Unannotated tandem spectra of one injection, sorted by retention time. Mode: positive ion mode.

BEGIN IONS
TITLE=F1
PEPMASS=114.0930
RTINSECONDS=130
114.0918 100
103.0075 15
96.0104 10
86.9746 10
END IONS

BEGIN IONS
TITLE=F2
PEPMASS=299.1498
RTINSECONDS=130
299.1459 49
291.1035 14
288.0690 15
287.0802 13
283.2322 15
281.1927 13
281.1359 19
280.0292 15
277.0743 29
273.0725 15
270.1829 15
269.1005 13
268.0738 100
261.0655 13
260.0664 13
259.0679 34
258.8546 14
257.2489 23
254.0105 14
240.0639 12
223.0531 16
219.0249 20
214.0038 12
211.0502 16
201.0409 14
198.0105 13
189.0955 13
169.0556 14
167.0627 15
165.0905 14
158.0757 15
149.0623 16
139.0377 13
114.0570 16
97.0311 16
85.0660 14
END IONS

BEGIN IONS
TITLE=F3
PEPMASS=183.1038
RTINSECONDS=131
183.1011 100
180.0440 6
177.0576 6
173.0520 6
166.1031 9
165.0908 50
161.0709 10
160.0537 6
159.9669 8
159.0582 5
158.9929 6
157.1388 6
156.1399 7
155.1062 15
155.0651 5
149.0940 9
146.0238 5
143.9796 6
143.9618 19
142.0494 6
141.9600 21
141.0939 9
140.9953 7
139.0324 6
137.0964 17
131.9757 5
125.9863 5
125.0593 25
123.0801 16
119.0849 10
109.0234 5
97.9671 13
97.0664 6
95.0874 6
93.0685 5
84.9592 6
END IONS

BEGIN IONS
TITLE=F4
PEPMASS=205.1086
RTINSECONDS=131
193.0239 12
191.0822 28
190.0657 31
188.8576 8
188.0950 25
187.1276 24
187.1000 71
185.0426 24
183.0043 8
174.0358 38
170.0946 24
169.0878 100
168.0691 54
165.0241 30
163.9648 26
161.0649 21
159.1033 6
158.1210 26
151.0772 30
145.0969 24
141.0891 31
131.9986 31
128.8959 30
124.0851 31
123.0903 41
115.9631 21
112.0869 53
95.0883 24
END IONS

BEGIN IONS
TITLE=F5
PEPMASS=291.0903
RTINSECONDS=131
291.0942 32
284.1139 21
279.0711 33
275.0892 24
273.0958 20
268.1554 23
260.0473 21
259.1206 27
255.0680 21
251.0757 24
249.0538 26
248.9893 23
246.1429 23
244.1113 21
242.0448 20
237.0487 31
227.0238 25
223.0910 20
223.0501 25
208.0743 22
207.0628 21
205.0862 25
189.9614 20
185.0561 26
179.0360 21
167.0320 23
163.0416 20
158.9979 21
153.0051 22
151.0811 20
139.0400 100
137.0582 20
123.0440 96
119.0459 32
95.0476 26
86.0934 22
END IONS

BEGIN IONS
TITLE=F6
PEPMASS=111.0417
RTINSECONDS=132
111.0453 60
109.0195 46
106.0135 44
103.8800 15
102.0352 45
101.0118 57
99.0120 37
97.0288 100
96.0085 56
91.0242 46
89.0058 38
88.0246 46
87.9705 17
87.0034 47
81.9633 10
79.0209 59
END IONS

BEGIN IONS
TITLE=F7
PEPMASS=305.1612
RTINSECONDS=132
305.1579 100
289.1577 5
284.0903 7
283.0547 5
281.1327 5
271.1509 4
260.0985 5
255.0996 5
253.1358 7
249.9699 6
244.9203 5
226.1339 5
209.1176 7
202.0411 8
199.0733 5
193.0929 5
187.0703 6
181.0735 4
181.0537 7
179.1078 5
179.0732 6
175.1165 5
175.0927 5
171.0607 5
168.0701 6
155.0947 6
144.0463 5
139.0575 5
138.0637 9
137.0612 23
131.1060 5
126.9510 5
114.9302 6
97.0311 4
95.0844 6
82.0282 7
END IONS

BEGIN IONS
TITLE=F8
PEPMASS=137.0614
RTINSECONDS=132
137.0586 36
126.0422 8
122.0349 7
120.0454 100
END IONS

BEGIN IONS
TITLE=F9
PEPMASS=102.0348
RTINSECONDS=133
100.0338 26
99.0885 12
97.0281 52
91.1230 8
91.0271 22
90.0206 27
88.0225 100
87.9331 17
84.9586 18
83.9646 18
82.9899 12
82.0192 23
79.0863 21
79.0169 55
78.8740 9
END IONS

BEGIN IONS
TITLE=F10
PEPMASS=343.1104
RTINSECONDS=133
343.1147 100
341.2726 56
341.1589 39
339.1186 42
337.0036 40
325.0857 54
324.1728 39
298.1370 34
285.0677 38
282.1280 36
281.1995 42
277.1526 38
277.0764 43
276.0801 42
271.1029 38
247.1304 38
246.0210 38
230.0051 37
211.0618 41
201.0099 34
199.0659 40
197.0483 36
191.0326 34
183.0919 46
182.0534 34
181.0504 78
179.2304 42
169.0526 79
165.0470 36
163.0820 44
161.0320 36
155.0712 60
139.0411 42
137.1048 40
125.9194 39
105.0700 40
END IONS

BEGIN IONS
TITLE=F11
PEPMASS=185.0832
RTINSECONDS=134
185.0827 100
167.1064 9
167.0781 10
166.0250 9
164.0691 13
163.0408 10
161.9657 13
153.0549 36
153.0337 10
152.0561 11
151.0760 8
151.0369 14
143.9937 16
143.9674 10
143.0543 10
141.0878 10
139.0800 17
139.0269 10
135.0385 11
132.9697 8
127.9732 8
126.0935 9
126.0645 7
125.9889 9
125.0586 39
124.1678 9
124.0880 12
123.0372 10
120.9380 9
119.9703 8
117.9791 16
116.9745 14
113.0580 9
109.0627 25
107.0889 8
99.0794 11
END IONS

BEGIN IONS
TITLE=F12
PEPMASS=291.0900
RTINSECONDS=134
291.0916 37
289.1068 14
276.0667 18
275.1515 14
274.1389 14
272.0662 14
271.1518 16
260.0887 15
251.0512 17
247.0582 15
246.0083 14
240.0508 15
231.0625 12
226.0290 16
225.0128 17
224.0764 17
207.0627 30
203.0719 15
191.0269 14
185.1208 13
177.0547 12
161.0874 12
161.0520 12
153.0910 12
152.0414 13
148.0459 16
147.0445 15
141.0925 14
140.0415 16
139.0386 100
133.0477 16
124.0486 17
123.0457 22
115.9586 14
107.0518 12
106.0780 12
END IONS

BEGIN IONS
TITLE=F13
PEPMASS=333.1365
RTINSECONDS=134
316.1143 17
315.1221 14
301.0717 16
289.0932 15
285.1746 14
277.0762 14
271.0970 16
268.0735 17
262.9531 19
260.0887 16
253.0248 18
251.0596 22
248.0477 17
239.0288 17
236.9870 15
227.0385 17
224.1211 23
223.0736 16
214.1463 14
211.1195 18
202.0805 15
193.0568 16
185.0802 19
185.0125 15
177.1845 14
173.1178 15
170.0495 14
168.0797 19
167.0712 79
166.8235 15
155.1144 15
153.0467 22
152.0536 19
149.0649 17
145.0846 17
137.0626 100
END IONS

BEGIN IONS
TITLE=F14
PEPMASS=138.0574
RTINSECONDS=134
138.0566 37
129.0381 8
124.8451 2
122.0327 4
121.0493 12
120.0446 100
118.9654 7
115.9607 4
105.9858 8
104.0158 9
92.0485 7
79.0208 8
END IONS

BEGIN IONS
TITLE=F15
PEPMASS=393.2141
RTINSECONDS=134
380.1028 54
376.1554 56
370.1007 79
339.1733 51
325.2029 79
319.1647 91
300.0746 52
299.1204 61
287.0361 56
281.1100 55
279.1106 62
277.0563 66
273.1130 69
265.0485 51
263.0338 72
235.0874 88
232.0679 62
229.1123 65
223.0974 52
223.0602 69
222.9963 55
221.0746 59
209.0311 55
207.0332 64
197.0970 85
191.0654 57
185.0815 100
183.0982 65
179.1103 61
177.0918 57
177.0494 64
153.0516 74
149.0234 69
141.0854 74
137.0511 77
109.0336 64
END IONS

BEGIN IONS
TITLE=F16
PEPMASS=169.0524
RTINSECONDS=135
169.0506 100
167.0395 8
160.0560 12
159.0655 10
157.0214 11
156.0329 9
154.0257 11
151.1030 8
151.0778 9
150.0614 11
146.0250 9
142.0587 10
141.0541 16
140.0519 7
140.0260 11
138.0244 7
133.0638 9
129.0585 10
128.0273 9
126.0354 10
125.0610 17
124.0259 7
123.0837 8
123.0416 13
112.0551 8
111.0469 16
110.0105 8
109.0669 20
109.0286 11
108.0881 11
107.0869 19
99.0608 7
97.9901 8
93.0326 6
END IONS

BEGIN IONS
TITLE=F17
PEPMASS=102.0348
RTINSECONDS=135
100.0289 12
97.0300 41
91.0260 11
88.0233 100
82.0570 4
81.0111 11
79.0184 57
END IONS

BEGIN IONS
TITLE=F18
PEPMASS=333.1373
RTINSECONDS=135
315.1259 16
311.0501 9
304.1218 13
303.1305 15
298.1643 11
297.1651 9
291.0966 10
283.0981 19
258.0802 8
256.0635 9
229.0672 10
221.0777 9
220.1022 9
218.0755 9
215.0268 9
209.0397 9
206.9989 11
206.0922 11
197.0845 10
193.0292 10
188.0760 11
185.0767 9
172.0094 10
169.0733 8
169.0559 11
168.0719 16
167.0701 100
166.0712 9
165.0711 8
162.0665 9
152.1543 8
149.0622 9
137.0619 94
116.0722 9
115.0837 10
94.0489 9
END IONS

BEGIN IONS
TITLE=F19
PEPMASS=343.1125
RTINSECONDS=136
343.1166 100
341.1600 62
333.1091 34
327.2151 36
327.0851 59
326.1527 35
325.0938 34
323.1808 36
310.3555 36
296.1163 35
291.1999 40
280.0524 41
273.0856 36
273.0625 38
267.0742 39
253.0755 34
250.0547 36
223.0915 34
221.0925 36
211.0719 68
195.0807 34
193.0507 76
183.0660 33
181.0814 64
181.0485 66
180.0652 34
165.0555 38
164.0665 34
163.0765 92
163.0410 42
153.0556 37
134.0597 40
123.0416 35
109.0607 34
99.0449 39
97.0683 47
END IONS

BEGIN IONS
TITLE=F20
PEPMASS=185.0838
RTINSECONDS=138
185.0815 100
174.9901 8
173.0630 10
169.1258 6
169.0882 8
163.9392 6
155.0724 6
154.0844 7
154.0607 24
153.0575 34
147.0331 7
144.0010 8
143.9648 7
140.1085 7
140.0473 7
139.0446 7
139.0270 7
138.0338 7
135.0687 7
129.0653 7
128.9613 6
126.0646 6
125.0633 15
121.0607 7
118.0252 8
114.0910 6
111.0819 7
110.0402 13
107.0845 7
107.0519 7
100.9604 7
99.9675 9
97.9901 7
97.0624 6
95.0126 8
84.9651 8
END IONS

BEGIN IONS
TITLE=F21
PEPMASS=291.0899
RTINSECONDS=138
291.0895 62
283.0782 9
274.1688 7
273.1055 9
257.1029 8
257.0678 10
255.0806 10
251.0755 10
249.0690 8
235.0447 9
229.0402 12
219.0524 8
207.1050 8
207.0690 24
206.9962 7
205.0822 9
203.0693 10
199.1014 8
199.0255 8
185.0777 7
184.1367 10
180.0672 8
179.0701 11
169.0519 8
165.0532 15
161.0623 16
151.0403 8
147.0414 14
143.1020 11
140.0426 8
139.0406 100
137.0675 8
133.0662 8
131.0080 9
124.0460 8
123.0431 19
END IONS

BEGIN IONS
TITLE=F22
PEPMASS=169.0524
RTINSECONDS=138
169.0490 100
165.0905 8
158.0582 9
157.0439 14
156.9991 4
153.0887 11
151.1667 8
151.0737 10
151.0409 10
148.0460 12
147.0494 16
144.0416 12
143.1139 9
141.0805 14
141.0533 32
140.9532 12
129.0156 13
128.9568 11
126.9712 14
126.0668 11
125.0626 26
123.0832 14
113.9623 12
111.0798 8
109.0670 11
108.0240 4
101.9820 12
99.0450 15
98.0689 14
97.9925 13
97.0997 10
94.0363 12
93.0365 12
END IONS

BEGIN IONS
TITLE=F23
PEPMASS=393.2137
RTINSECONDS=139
393.2083 100
391.1403 7
385.1679 8
373.0857 6
330.1122 6
329.1876 6
313.0612 6
303.1129 7
290.0824 9
285.1177 6
278.0081 6
265.1491 6
263.0501 7
255.1092 6
252.9775 6
250.1052 7
245.0678 7
244.1453 7
244.1185 8
239.0659 7
233.0788 7
229.1155 8
221.0882 7
218.0198 7
213.1106 7
210.0568 7
209.0777 12
208.1086 6
195.0670 6
185.0802 7
168.8915 7
163.0638 8
151.0321 6
145.0513 7
137.0745 7
123.0439 8
END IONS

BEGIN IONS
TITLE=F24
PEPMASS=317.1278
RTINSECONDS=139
282.1066 22
281.1046 75
263.0928 34
251.0925 71
250.0831 18
249.0733 18
248.0640 20
235.0986 28
227.0924 100
223.0602 22
220.0825 20
219.1028 27
212.1735 20
210.1232 22
209.0837 76
208.0713 24
197.0799 93
194.0600 28
185.1210 19
185.0820 29
183.0715 18
182.0578 29
181.0897 26
178.0663 52
170.0586 25
167.0762 21
166.0609 20
165.0598 19
161.1027 18
151.0517 20
123.1189 19
123.0814 18
115.0387 18
109.0674 19
102.0929 81
86.0232 18
END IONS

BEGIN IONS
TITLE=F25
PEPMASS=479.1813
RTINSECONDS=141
372.1118 8
358.1612 8
347.1290 11
317.1246 26
311.1118 28
299.1105 16
281.1015 51
263.0922 14
251.1245 57
251.0911 20
250.0735 11
243.1305 8
235.0977 9
232.0740 10
228.0940 10
227.0919 46
221.0820 16
219.1008 8
210.0851 9
209.0819 60
197.0809 36
194.0584 22
186.0873 10
185.0804 100
184.0746 8
182.0583 12
181.0924 15
178.0653 13
170.0575 11
167.0726 15
163.0459 9
155.0376 7
133.0507 8
115.0409 15
103.0378 8
97.0302 8
END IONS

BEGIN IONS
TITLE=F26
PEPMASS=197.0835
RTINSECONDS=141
197.0812 100
187.0511 22
185.0775 26
185.0044 29
182.0550 23
181.0868 45
179.0715 36
176.0657 29
173.9778 19
169.0492 33
168.0880 29
166.0532 33
163.0711 29
161.1051 21
157.0477 31
156.9690 26
153.0502 19
152.0412 26
151.0711 23
151.0369 52
149.0622 19
139.8612 20
138.0688 24
138.0244 25
137.1000 20
137.0790 23
133.0224 32
127.1102 26
125.1032 23
125.0570 68
113.9698 26
110.9749 29
109.0315 33
108.0632 29
102.0663 27
95.0572 25
END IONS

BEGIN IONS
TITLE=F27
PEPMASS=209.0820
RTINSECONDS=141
209.0792 100
196.0803 21
195.0668 22
194.1257 15
194.0647 19
193.1425 14
191.0709 15
189.9666 13
189.0488 20
187.0647 20
181.0921 19
179.0559 18
178.0638 17
177.0521 17
172.0485 13
169.1268 30
169.0932 17
169.0673 24
169.0492 12
164.0703 16
161.9727 12
151.1078 10
151.0834 18
149.0999 15
149.0258 20
147.0836 13
142.1180 16
131.0831 14
125.9863 17
125.0609 13
121.0671 15
119.0544 19
111.0441 15
106.0452 15
99.0409 13
97.0682 15
END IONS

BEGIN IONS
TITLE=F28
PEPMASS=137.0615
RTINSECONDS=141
137.0601 100
120.0443 26
116.0722 8
115.0261 24
END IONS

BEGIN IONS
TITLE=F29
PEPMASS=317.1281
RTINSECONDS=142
300.1144 9
299.1152 33
282.1059 18
281.1039 100
269.1108 10
264.0950 11
263.0932 45
251.0906 36
235.0949 31
235.0626 10
233.0794 13
228.0948 14
227.0930 66
223.0949 9
220.0743 17
219.0993 11
210.0859 17
209.0816 95
208.0740 14
205.0501 10
203.0674 11
198.0846 23
197.0828 94
196.0659 10
195.0649 16
194.0582 87
191.0673 10
185.0823 35
182.0596 35
181.0857 16
179.0322 18
178.0624 24
170.0581 21
167.0695 23
166.0692 11
139.0809 10
END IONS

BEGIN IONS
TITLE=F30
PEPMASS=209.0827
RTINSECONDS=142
209.0813 100
201.0916 21
199.0620 22
194.0614 34
192.0968 21
188.0951 23
184.9747 22
184.1690 25
182.9394 23
181.0801 18
179.0651 16
178.0589 14
173.0891 15
170.0158 14
167.0730 24
166.9598 19
166.0624 19
153.0935 53
151.1225 20
149.0994 20
149.0623 16
141.0689 17
139.9884 17
139.0574 30
133.1051 14
131.0808 20
130.9760 19
126.9891 22
126.0019 15
123.0836 17
121.0015 27
109.1002 16
107.0848 20
99.0489 21
93.0729 23
81.0702 22
END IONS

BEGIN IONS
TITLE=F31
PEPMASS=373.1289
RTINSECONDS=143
373.1288 100
371.2196 17
353.1769 18
349.0487 15
344.1210 18
327.2040 15
309.1122 15
288.1196 15
280.9991 14
274.1226 16
268.0746 30
259.0883 15
259.0627 18
258.1378 16
256.1655 18
251.0596 17
243.1170 21
227.0998 21
226.0949 20
225.0338 17
212.0923 17
211.1889 16
211.0935 15
209.0944 23
203.0607 18
185.1290 16
185.0829 15
170.0547 14
163.0510 19
141.0973 14
139.0363 15
133.1005 15
133.0845 15
118.0922 16
93.9177 21
85.0303 24
END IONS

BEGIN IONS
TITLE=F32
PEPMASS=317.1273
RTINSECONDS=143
317.1267 12
299.1163 28
282.1446 11
282.1019 23
281.1030 73
264.0988 8
263.0915 33
251.0900 22
248.0678 13
235.0954 22
233.0442 9
228.0942 20
227.0906 78
222.0780 11
221.0837 15
220.0714 10
219.1015 11
210.0850 23
209.0814 100
203.0677 26
198.0845 22
197.0815 70
196.0660 15
195.0649 26
194.0577 88
192.0723 11
185.0841 23
184.0746 10
182.0594 42
179.0664 9
179.0391 10
178.0633 23
170.0550 20
167.0690 22
166.0620 16
137.0604 10
END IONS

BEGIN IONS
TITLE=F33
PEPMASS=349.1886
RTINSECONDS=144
349.1854 100
337.0765 3
331.1180 4
329.1003 4
327.0960 4
319.1044 4
313.1415 4
311.1388 4
304.1149 3
292.0753 5
277.1060 3
275.1186 4
268.0834 4
267.1328 3
265.0842 3
253.0986 4
246.0489 4
245.0572 4
241.1041 4
239.0935 3
222.0523 3
212.0817 6
211.0793 4
209.1175 3
186.0849 6
185.0819 76
181.0841 4
179.0678 4
173.0734 3
170.0601 6
166.0584 3
165.0955 3
154.0605 7
153.0530 13
95.9246 4
95.0145 4
END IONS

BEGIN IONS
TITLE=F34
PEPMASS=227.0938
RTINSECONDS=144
227.0904 100
219.0995 17
214.0503 22
211.1324 44
209.1159 16
209.0815 34
205.0878 22
195.0807 19
193.0513 17
187.9205 17
184.9791 15
184.0724 16
183.0986 16
183.0334 18
182.0576 17
181.0584 38
178.0639 51
167.1001 16
167.0683 48
166.0866 23
163.0424 18
153.0852 16
151.0757 16
144.9506 15
143.0686 18
141.8927 16
140.0472 19
131.9710 16
130.0983 17
126.9846 17
119.9726 18
113.0835 15
99.9462 18
99.0469 25
95.0489 22
83.9116 17
END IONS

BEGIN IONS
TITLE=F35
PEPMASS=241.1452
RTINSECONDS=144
241.1423 100
239.0689 7
237.0361 8
236.0597 8
235.9924 7
223.1331 7
223.0967 7
218.1579 7
217.0481 9
217.0129 9
210.0365 8
209.0714 7
207.1390 7
199.0844 10
199.0535 8
195.0279 9
183.1067 8
181.0466 7
165.0993 11
163.0714 9
161.0976 8
155.0401 8
153.0911 8
152.0807 8
147.0838 8
139.0762 7
133.1143 8
127.0741 9
125.0953 9
125.0565 7
124.0481 9
123.0880 8
101.0575 7
99.0806 8
99.0449 10
95.0475 7
END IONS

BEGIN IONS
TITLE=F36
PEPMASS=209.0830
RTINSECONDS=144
209.0809 100
201.0408 11
199.0788 6
199.0563 6
197.0482 9
195.0029 8
194.0564 16
193.1367 7
191.1205 8
191.0710 6
190.1423 6
190.0408 9
189.0763 10
188.0651 6
183.0337 8
181.0868 10
176.0420 10
167.1424 10
166.0661 9
164.0691 6
163.1069 9
163.0739 10
153.0566 8
151.0907 8
150.0650 9
149.0939 8
144.0343 10
140.0896 12
137.0861 9
133.0995 6
130.0779 8
111.0839 8
109.0690 7
107.0539 9
99.0408 9
93.0691 7
END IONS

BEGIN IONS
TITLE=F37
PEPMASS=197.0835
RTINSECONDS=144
197.0820 100
194.0703 17
185.0776 13
182.0549 18
181.0913 42
181.0547 12
179.0738 30
173.0760 16
169.0467 14
166.0584 15
161.1102 18
157.0987 17
155.0872 17
155.0685 34
154.0381 17
153.0492 11
152.0684 17
152.0389 15
151.0393 90
147.0330 13
140.0462 34
139.0739 10
139.0551 7
137.1000 15
137.0395 17
135.0732 12
135.0408 15
125.0594 34
125.0187 8
123.0394 18
116.9745 10
115.0603 15
110.0355 16
99.0489 15
93.0691 11
90.9027 10
END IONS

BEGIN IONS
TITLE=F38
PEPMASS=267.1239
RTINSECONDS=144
267.1213 100
261.8441 7
257.0996 8
251.1227 9
249.1484 7
249.1028 13
249.0705 7
242.0724 7
229.9959 7
228.2096 6
228.1043 8
227.7888 7
225.0833 7
225.0428 6
204.0772 9
203.1060 9
201.0747 9
198.0160 8
195.1030 8
187.1219 8
187.0583 11
185.0830 8
177.1236 8
175.0716 10
163.1120 9
163.0891 8
155.0433 8
153.0541 7
152.0291 9
149.0610 9
147.0475 8
133.0454 8
127.0743 11
111.1143 7
99.0489 10
94.0740 8
END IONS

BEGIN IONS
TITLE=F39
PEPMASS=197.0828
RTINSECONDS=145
197.0836 100
182.0574 20
181.0873 63
181.0536 29
180.0731 19
179.1049 23
179.0644 45
178.0783 27
175.0556 31
174.0748 23
173.9803 28
167.0317 22
163.0305 21
161.8739 26
155.9731 21
155.0686 28
154.9681 19
154.0577 24
153.0934 19
153.0462 28
152.0413 32
151.0777 27
151.0361 92
149.1083 24
140.0468 19
137.0592 24
133.0247 25
125.0675 24
123.0790 21
110.9769 20
109.0253 26
105.0674 24
99.0409 33
97.0309 25
95.0502 27
87.0060 23
END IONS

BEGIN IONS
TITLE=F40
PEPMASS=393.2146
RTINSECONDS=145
393.2111 100
391.2153 5
374.1777 5
351.1188 7
349.0410 6
347.0732 5
303.0918 5
284.1603 6
281.1390 5
279.1271 5
274.0696 4
272.1324 4
267.1678 5
262.0952 6
253.0310 5
251.1194 5
248.0538 5
243.0858 7
241.1812 5
228.0741 6
221.0809 6
213.0526 5
209.0750 5
199.0646 5
193.0966 7
191.0846 5
191.0286 5
185.0368 6
167.1088 5
167.0625 5
167.0317 4
162.9670 6
149.0962 4
149.0330 6
147.0860 5
123.0371 5
END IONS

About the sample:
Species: Homo sapiens
Mass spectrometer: maXis
Study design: Molecular traces left on hands and phones were sampled from volunteers, repeated 4 months after a first collection. The study asks how stable personal skin and lifestyle chemistry is on hands and phones over time.
Material: phone surface swab
Method: maXis Impact, ESI positive
Extract: ethanol-water (1:1)
Time: 4 months after first collection (Time2)
Title: Trace detection 10 volunteers 4 months later Time2
